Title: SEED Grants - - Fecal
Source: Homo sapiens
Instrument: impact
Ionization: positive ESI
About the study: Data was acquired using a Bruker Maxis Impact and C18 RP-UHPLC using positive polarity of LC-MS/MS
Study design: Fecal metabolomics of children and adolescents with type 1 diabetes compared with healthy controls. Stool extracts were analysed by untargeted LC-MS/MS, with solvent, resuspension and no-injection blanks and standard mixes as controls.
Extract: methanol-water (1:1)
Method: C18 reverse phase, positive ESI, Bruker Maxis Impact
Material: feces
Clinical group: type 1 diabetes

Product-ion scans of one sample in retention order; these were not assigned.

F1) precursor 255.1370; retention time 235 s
mz = 81.075 91.059 95.052 95.091 105.040 105.075 107.088 109.107 114.073 119.092 121.034 123.087 129.076 133.108 141.077 141.099 143.093 149.068 150.072 151.084 151.131 155.114 163.085 169.095 194.175 209.080 222.172 223.177
intensity = 82 71 70 206 811 86 61 80 125 110 121 135 58 143 55 56 55 1000 71 134 466 115 118 165 168 66 674 154

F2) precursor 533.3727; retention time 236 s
mz = 73.034 80.059 87.049 89.065 102.073 105.039 114.073 124.087 131.077 133.093 134.096 144.085 146.102 155.108 175.106 177.122 199.136 221.151 305.155 321.187 531.288
intensity = 41 76 57 517 172 58 46 171 44 1000 59 83 106 152 46 480 46 122 59 58 41

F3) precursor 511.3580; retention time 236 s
mz = 85.033 89.065 114.072 121.106 123.089 123.124 125.104 133.093 137.103 153.101 157.109 159.126 165.099 167.084 179.117 181.058 186.194 191.115 249.161 267.173 277.154 283.166 295.169 305.155 318.187 491.289 508.292 509.302
intensity = 98 66 274 82 83 72 81 142 67 90 70 81 112 62 66 79 65 67 68 169 88 148 82 391 108 70 223 1000

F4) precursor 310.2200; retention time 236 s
mz = 79.059 81.074 85.033 86.037 93.075 105.075 121.108 131.093 144.110 149.104 157.059 251.143 310.220
intensity = 63 138 1000 43 53 72 52 55 130 47 122 53 129

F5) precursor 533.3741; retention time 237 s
mz = 73.032 80.059 87.050 89.064 102.073 109.071 114.072 124.087 133.094 134.096 146.104 155.108 175.106 177.123 195.115 199.138 221.152 233.090 267.173 273.127 277.157 305.154 307.198 321.188 323.168 332.203 347.188 531.290
intensity = 57 89 57 672 168 52 162 162 1000 106 59 120 59 547 54 58 153 58 63 134 64 103 57 142 66 65 54 86

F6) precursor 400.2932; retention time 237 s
mz = 93.075 95.090 97.071 99.050 105.075 109.071 111.087 119.092 121.108 123.088 125.067 133.109 135.124 139.083 144.111 153.101 161.108 161.141 162.145 163.084 179.155 195.112 197.167 205.133 229.099 331.211 349.224 400.294
intensity = 177 135 139 76 175 81 97 225 505 99 85 268 132 100 133 80 78 801 173 118 111 76 211 93 121 98 90 1000

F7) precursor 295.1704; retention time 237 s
mz = 81.075 93.076 105.076 107.091 109.070 109.107 119.091 122.068 123.086 125.067 130.057 133.109 135.088 136.083 149.105 151.121 157.110 159.126 161.106 168.003 179.140 197.024 215.033 248.212 276.212 277.215 293.189 295.168
intensity = 101 98 107 105 110 83 104 132 113 129 130 116 83 136 247 89 88 83 132 115 117 113 155 215 842 226 118 1000

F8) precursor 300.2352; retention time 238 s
mz = 69.074 85.033 111.123 139.120 144.110 171.076 241.158 300.235
intensity = 51 1000 84 148 132 43 141 185

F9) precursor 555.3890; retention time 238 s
mz = 87.049 89.065 102.073 114.072 124.088 131.078 133.093 134.097 141.027 146.102 149.141 155.109 177.123 199.137 221.152 243.188 253.211 269.208 271.222 311.220 329.231 330.234 331.246 347.243 348.247 552.323 552.359 553.366
intensity = 86 609 171 89 182 65 1000 64 113 88 144 157 501 73 122 92 68 66 121 171 522 96 148 980 137 70 84 487

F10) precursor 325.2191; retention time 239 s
mz = 93.075 95.091 111.086 114.072 119.093 123.088 125.104 131.091 135.088 137.103 145.109 147.087 149.105 151.084 152.087 159.127 163.085 163.125 165.100 209.126 259.100 265.157 277.112 288.212 306.226 307.216 323.203 325.217
intensity = 199 197 161 158 184 453 182 172 360 198 180 181 247 344 237 167 177 159 160 193 297 153 297 195 405 197 897 1000

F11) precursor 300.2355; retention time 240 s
mz = 85.033 86.037 111.123 139.120 144.110 171.075 241.158 300.235
intensity = 1000 44 81 137 121 40 131 172

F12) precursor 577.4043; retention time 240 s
mz = 80.059 87.050 89.065 102.074 114.073 124.088 131.078 133.093 134.097 144.085 146.103 155.109 177.123 199.139 221.153 233.090 267.174 337.127 365.159 365.214 366.160
intensity = 59 82 533 160 54 184 45 1000 73 54 66 181 462 57 115 45 56 104 233 42 46

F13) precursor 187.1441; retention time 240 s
mz = 128.057 129.057 146.069 147.069
intensity = 1000 171 901 135

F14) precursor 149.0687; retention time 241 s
mz = 77.043 95.055 105.041 149.068
intensity = 150 231 1000 129

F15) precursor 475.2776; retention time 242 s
mz = 85.033 95.055 109.107 122.034 123.125 130.058 130.094 133.109 144.110 146.036 151.121 152.125 164.047 169.133 249.161 253.159 254.163 256.171 267.174 298.221 313.243 314.251 315.166 346.226 475.278
intensity = 337 38 43 167 72 29 140 38 161 31 196 29 139 129 42 694 104 126 49 60 53 57 29 52 1000

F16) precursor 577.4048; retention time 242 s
mz = 89.065 114.073 124.088 133.094 155.112 177.123 183.114 207.153 233.094 249.160 251.143 261.127 265.159 267.173 335.204 337.127 338.126 349.192 349.221 351.203 351.235 365.159 365.216 366.162 367.234 400.295 574.355 575.329
intensity = 245 158 84 475 145 281 69 74 146 68 83 262 79 285 98 516 102 76 128 83 112 1000 160 190 95 110 75 154

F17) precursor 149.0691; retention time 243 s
mz = 77.044 95.055 105.041 106.047 149.070
intensity = 219 293 1000 45 165

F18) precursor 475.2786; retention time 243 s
mz = 81.076 85.034 109.109 114.074 118.039 122.035 123.124 125.104 130.094 133.110 144.111 148.106 151.121 152.124 164.047 165.101 169.134 204.119 253.160 254.162 256.171 265.157 267.174 298.221 313.245 314.253 346.230 475.279
intensity = 40 438 47 41 30 185 78 32 139 40 163 38 209 31 108 32 167 40 643 113 106 33 50 64 52 53 42 1000

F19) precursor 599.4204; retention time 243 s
mz = 89.065 97.034 102.074 114.073 124.089 133.094 155.110 177.123 185.094 221.153 311.219 320.183 329.233 330.237 337.127 338.192 347.245 348.247 365.257 582.341 583.343 596.381 597.400
intensity = 246 60 59 1000 58 446 72 179 62 50 59 88 264 50 45 68 317 61 75 409 117 76 305

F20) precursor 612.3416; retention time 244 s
mz = 85.034 87.049 97.034 107.056 108.059 114.073 115.046 131.057 133.058 133.095 145.058 147.090 150.085 187.124 189.139 190.143 277.110 283.188 284.191 307.190 308.193 349.202 361.204 609.370 610.369
intensity = 83 108 106 737 64 118 278 92 404 47 64 115 105 68 303 61 41 1000 192 379 90 109 81 93 50

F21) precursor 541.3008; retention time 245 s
mz = 114.074 141.028 147.126 149.141 175.123 225.177 243.191 247.148 253.211 269.207 271.224 281.208 283.224 287.220 293.210 299.221 311.220 312.224 317.233 329.233 330.236 333.266 347.245 348.250 365.257 538.345 538.377 539.320
intensity = 78 95 55 112 53 68 90 49 83 132 110 56 73 41 94 131 305 81 62 1000 260 68 961 229 83 97 98 103

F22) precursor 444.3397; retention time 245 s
mz = 107.092 109.070 114.074 123.088 125.104 133.110 135.090 137.106 140.116 143.117 145.112 149.106 151.085 153.101 154.132 163.123 165.102 167.118 233.094 234.096 249.166 371.307 375.243 402.277 441.239 441.278 442.245 444.341
intensity = 16 15 15 22 22 17 16 16 27 13 12 13 12 28 33 14 15 17 118 18 14 13 14 20 33 13 31 1000

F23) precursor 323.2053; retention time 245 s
mz = 107.091 109.072 109.107 114.073 119.093 121.108 123.051 123.088 125.067 125.104 133.109 135.092 137.066 139.121 145.111 149.066 163.087 177.141 181.097 183.113 223.987 249.163 250.168 288.217 305.193 306.224 321.189 323.204
intensity = 27 34 45 57 42 35 25 48 30 35 31 45 26 30 31 34 35 27 61 41 27 110 36 31 67 40 164 1000

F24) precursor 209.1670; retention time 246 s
mz = 77.043 95.055 105.040 107.092 149.070 149.106 179.165 180.175
intensity = 62 106 1000 46 559 45 59 49

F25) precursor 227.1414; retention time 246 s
mz = 77.043 79.059 81.076 91.061 93.075 95.055 95.091 97.069 105.040 105.075 106.042 107.056 107.092 109.072 109.108 117.077 119.091 121.070 121.108 123.087 133.108 135.125 145.110 149.068 150.073 151.120 155.096 163.121
intensity = 75 134 150 122 251 160 201 68 1000 98 145 101 224 64 91 96 66 101 94 72 72 298 277 869 96 58 47 265

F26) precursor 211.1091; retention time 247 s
mz = 77.043 95.055 95.091 105.040 149.069 179.165 209.214
intensity = 56 119 41 1000 523 58 80

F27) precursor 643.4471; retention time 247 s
mz = 80.059 87.049 89.065 102.073 107.055 111.079 114.072 124.088 131.079 133.059 133.093 134.097 137.069 144.087 146.102 151.048 155.108 166.100 168.117 175.108 177.123 199.138 221.152 313.201 331.172 337.124 599.290 641.354
intensity = 59 70 492 156 58 51 70 199 64 60 1000 68 150 71 83 115 219 43 48 61 456 60 177 168 60 44 73 51

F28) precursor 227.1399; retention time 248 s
mz = 77.043 79.059 81.073 83.053 91.059 93.075 95.053 95.090 97.070 105.039 105.075 106.043 107.054 107.091 109.071 117.076 121.071 121.106 123.086 130.084 133.108 135.087 135.124 145.109 149.067 150.071 163.121
intensity = 76 120 85 40 70 171 130 210 45 1000 120 57 100 171 55 74 49 51 58 72 43 44 273 215 770 96 267

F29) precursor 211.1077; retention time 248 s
mz = 77.043 95.054 105.039 149.068 179.163 209.212
intensity = 59 133 1000 504 65 58

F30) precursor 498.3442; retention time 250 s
mz = 114.072 115.075 135.088 141.025 149.103 151.085 151.121 153.099 155.115 167.117 171.111 193.133 227.139 231.134 243.135 245.150 253.207 269.203 271.221 275.216 293.227 349.256 367.267 368.271 415.362 495.314 496.314 498.341
intensity = 1000 81 71 79 78 73 72 92 124 80 72 90 105 72 82 77 98 86 131 257 213 75 625 157 113 195 111 112

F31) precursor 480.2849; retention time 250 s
mz = 85.034 89.064 107.054 108.057 114.072 133.071 133.093 145.057 147.088 189.137 190.141 227.140 267.137 267.172 283.184 284.189 289.194 477.273 478.275 480.290
intensity = 51 49 1000 101 88 125 71 40 135 321 47 46 40 73 385 100 80 189 122 124

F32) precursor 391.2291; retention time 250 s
mz = 125.103 235.105 373.218 389.218 389.272 391.231
intensity = 43 44 54 109 1000 471

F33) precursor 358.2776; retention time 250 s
mz = 85.033 93.074 95.090 99.049 105.039 109.069 109.105 119.091 121.107 123.086 125.066 125.102 133.108 135.087 135.123 139.083 141.098 147.123 149.069 149.104 151.119 153.100 163.083 164.088 165.100 167.116 305.192 358.279
intensity = 207 68 74 91 696 61 63 98 63 119 69 94 77 59 63 74 75 72 62 89 64 135 1000 68 80 60 69 197

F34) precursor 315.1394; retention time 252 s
mz = 85.032 86.036 105.038 127.118 135.087 149.067 149.105 150.069 151.120 195.111 247.098
intensity = 237 51 390 46 48 1000 40 48 45 73 63

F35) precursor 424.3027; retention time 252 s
mz = 109.106 114.072 115.075 139.118 151.119 155.114 165.099 173.126 238.168 291.210 293.227 421.242 422.250 422.281 424.303
intensity = 93 1000 52 133 55 103 84 85 50 42 96 48 62 78 147

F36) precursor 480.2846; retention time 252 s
mz = 73.032 80.058 87.048 89.064 102.073 107.054 114.072 124.086 125.102 133.092 137.103 146.102 147.088 147.123 149.104 153.099 177.121 189.136 227.141 245.151 267.171 283.182 289.194 363.204 410.289 412.303 477.273 478.276
intensity = 133 128 155 647 272 704 235 194 172 1000 126 121 154 123 152 110 395 181 120 114 244 322 168 142 120 173 646 351

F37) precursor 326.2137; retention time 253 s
mz = 85.033 144.109 165.099 166.103 183.111 184.114 267.137 324.234 326.214
intensity = 454 86 810 77 1000 94 158 45 112

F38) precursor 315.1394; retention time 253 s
mz = 85.033 97.070 105.038 107.092 109.106 111.086 121.108 123.087 125.066 127.119 135.086 135.123 145.109 147.124 149.067 149.103 150.071 151.120 155.116 163.120 195.110 209.127 247.099
intensity = 176 54 378 72 45 43 49 61 120 92 51 48 60 45 1000 42 90 47 41 71 64 96 73

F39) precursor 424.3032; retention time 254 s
mz = 109.107 114.072 123.087 125.102 135.088 137.103 139.119 149.102 151.120 155.114 165.100 165.136 167.115 173.127 177.135 247.101 267.134 275.215 289.109 291.211 293.226 311.237 351.230 406.291 421.243 422.250 422.285 424.303
intensity = 88 1000 63 62 47 49 135 56 127 131 53 54 47 55 60 63 55 61 76 48 216 47 58 71 138 113 103 437

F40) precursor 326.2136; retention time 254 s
mz = 85.033 144.109 165.099 166.103 183.111 184.114 267.137 306.223 324.234 326.214
intensity = 571 77 846 84 1000 87 177 107 102 104

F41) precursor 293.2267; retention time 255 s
mz = 81.074 93.075 95.091 97.070 105.074 107.091 119.092 121.107 123.086 123.123 125.066 125.102 127.117 131.092 135.087 135.122 145.109 147.123 149.103 151.120 163.121 165.136 189.139 191.116 209.128 215.033 274.229 291.135
intensity = 204 253 247 377 392 424 274 409 414 179 1000 225 454 237 204 306 312 268 579 225 357 198 232 330 599 213 377 264

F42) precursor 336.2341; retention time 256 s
mz = 85.032 86.036 91.058 105.075 107.091 119.091 131.092 133.071 133.108 144.109 145.109 147.124 149.067 150.070 157.058 175.119 277.157 336.233
intensity = 1000 49 83 241 63 123 53 74 144 151 46 425 44 50 108 143 192 377

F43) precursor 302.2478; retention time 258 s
mz = 85.032 144.109 243.171 302.248
intensity = 1000 118 185 232

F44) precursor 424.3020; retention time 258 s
mz = 109.106 114.071 115.074 125.101 139.118 149.103 151.119 155.114 163.120 165.135 167.114 173.126 177.135 181.130 193.131 195.147 211.143 213.123 223.144 227.139 231.133 245.151 247.217 275.214 293.226 294.230 311.237 424.301
intensity = 77 1000 64 55 215 48 189 156 64 99 47 52 48 49 84 49 130 71 84 58 65 48 56 210 839 183 202 75

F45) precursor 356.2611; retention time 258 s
mz = 79.058 81.074 85.032 93.074 95.089 97.070 105.039 107.090 109.107 111.085 133.107 135.123 136.126 139.081 144.108 145.058 153.135 163.084 213.086 215.034 297.185 354.243 356.261
intensity = 60 70 101 235 96 94 138 276 241 51 46 1000 110 56 209 48 275 141 97 43 44 67 931

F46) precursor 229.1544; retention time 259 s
mz = 77.042 95.054 105.038 106.043 149.067 150.071 151.120
intensity = 61 76 1000 118 729 117 47

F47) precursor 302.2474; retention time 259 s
mz = 85.032 86.036 144.108 243.171 302.248
intensity = 1000 41 122 180 239

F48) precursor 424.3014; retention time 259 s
mz = 109.106 111.085 114.071 115.075 125.102 139.118 151.119 155.114 157.094 163.120 165.135 181.131 189.121 193.131 211.143 213.122 217.118 223.144 227.139 231.134 245.151 247.217 275.214 293.225 294.229 311.237 387.220 424.300
intensity = 62 59 1000 58 78 133 142 115 74 65 73 68 55 78 146 174 63 90 110 96 75 63 195 765 173 196 56 98

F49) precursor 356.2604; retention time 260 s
mz = 79.058 81.073 85.031 91.058 93.074 95.089 97.070 105.038 107.090 109.070 109.106 111.085 135.087 135.123 136.127 144.108 145.110 149.102 151.118 153.135 161.103 163.084 183.109 209.126 213.086 215.034 354.246 356.260
intensity = 116 120 133 64 282 120 138 239 329 60 246 73 60 1000 91 255 54 65 79 312 49 314 49 48 49 59 66 770

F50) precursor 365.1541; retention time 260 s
mz = 93.074 95.091 107.087 109.068 109.107 111.087 114.071 121.071 121.108 123.086 125.065 125.103 133.106 135.085 147.122 149.103 151.083 153.098 195.107 209.126 249.159 290.222 307.201 308.235 349.216 363.197 363.232 365.155
intensity = 100 109 79 79 92 78 79 96 99 158 73 96 74 123 100 216 76 84 110 121 94 86 100 164 134 524 1000 464

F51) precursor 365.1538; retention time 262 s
mz = 99.049 105.075 109.070 109.107 114.072 119.090 121.108 123.086 125.067 131.090 133.106 137.101 147.087 149.067 149.102 151.080 163.121 165.098 209.126 249.156 259.145 266.163 307.202 308.239 349.216 363.193 363.232 365.155
intensity = 121 126 207 161 172 215 151 256 124 124 194 138 121 121 123 139 122 127 187 157 349 134 131 211 277 753 1000 859
